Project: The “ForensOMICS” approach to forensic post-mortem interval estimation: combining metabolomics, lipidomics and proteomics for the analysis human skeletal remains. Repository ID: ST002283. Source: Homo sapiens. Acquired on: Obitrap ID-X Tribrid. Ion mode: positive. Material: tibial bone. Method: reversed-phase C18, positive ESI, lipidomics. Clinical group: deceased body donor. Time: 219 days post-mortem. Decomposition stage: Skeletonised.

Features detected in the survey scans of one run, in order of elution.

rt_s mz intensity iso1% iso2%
814 945.866 2.1e5 - -
814 856.847 1.9e5 51 -
814 831.835 1.7e5 - -
818 836.804 2.1e5 57 -
820 780.779 2.9e5 - -
820 944.862 2.1e5 - -
820 932.136 1.7e5 - -
820 742.779 1.7e5 - -
820 763.695 2.5e5 65 -
820 862.820 2.5e5 64 -
824 902.627 3.1e5 - -
824 853.800 2.2e5 51 -
824 680.806 1.8e5 - -
826 495.023 1.9e5 - -
827 958.877 3.3e5 69 -
827 846.853 2.9e5 - -
827 986.907 1.8e5 94 -
827 794.794 5.8e5 48 -
827 651.455 3.1e5 - -
827 510.032 2.9e5 - -
827 833.638 2.3e5 - -
827 1056.981 2.2e5 75 -
827 525.042 1.9e5 - -
827 924.639 1.9e5 - -
828 896.877 4.4e5 71 -
829 960.892 5.2e5 69 25
829 865.594 3.7e5 - -
829 1053.768 2.6e5 - -
829 443.335 2.4e5 - -
829 965.716 2.3e5 - -
829 835.619 2.2e5 - -
829 1185.845 1.7e5 - -
829 768.779 7.9e5 62 14
829 818.831 5.6e5 - -
829 936.885 3.9e5 41 -
829 470.350 3.2e5 - -
829 796.808 3.0e5 - -
829 888.110 2.9e5 - -
829 690.995 2.9e5 - -
829 429.319 2.1e5 - -
829 683.499 2.0e5 - -
829 822.825 1.9e5 - -
829 736.674 1.8e5 - -
829 966.692 1.7e5 - -
831 911.802 4.4e5 58 21
831 819.834 3.4e5 - -
832 882.837 7.6e5 21 -
832 885.786 2.8e5 - -
833 857.736 7.3e5 75 -
833 1058.996 2.2e5 78 -
834 853.799 2.8e5 68 -
837 549.061 3.3e5 - -
837 504.367 2.2e5 - -
837 578.747 1.9e5 - -
837 888.611 1.9e5 - -
837 948.890 2.3e5 65 -
838 920.862 4.7e5 83 -
838 894.846 4.5e5 - -
838 885.881 2.1e5 - -
838 782.794 2.3e5 65 -
839 858.861 2.3e5 56 -
840 895.850 3.0e5 - -
840 884.877 2.5e5 - -
840 1093.778 2.2e5 61 -
842 910.858 2.3e5 57 -
842 852.796 7.6e5 - -
842 820.598 5.8e5 18 -
842 824.767 5.4e5 - -
842 395.356 4.8e5 - -
842 585.476 4.7e5 - -
842 880.826 4.0e5 - -
842 864.623 3.6e5 - -
842 796.736 3.5e5 - -
842 835.619 3.2e5 - -
842 673.528 3.1e5 - -
842 444.332 3.1e5 - -
842 810.753 3.1e5 - -
842 777.576 3.1e5 - -
842 642.478 3.1e5 - -
842 407.337 2.9e5 - -
842 484.411 2.9e5 - -
842 773.537 2.8e5 - -
842 1009.741 2.8e5 - -
842 596.509 2.7e5 - -
842 558.446 2.6e5 - -
842 552.483 2.4e5 - -
842 946.877 2.3e5 75 -
842 630.476 2.3e5 - -
842 686.504 2.3e5 - -
842 514.421 2.3e5 - -
842 730.530 2.2e5 - -
842 612.504 2.1e5 - -
842 745.586 1.9e5 - -
842 470.395 1.8e5 - -
842 680.806 1.8e5 - -
842 690.526 1.7e5 - -
844 1006.835 2.6e5 - -
844 1007.839 3.1e5 34 -
845 908.862 3.5e5 - -
848 973.896 1.6e5 - -
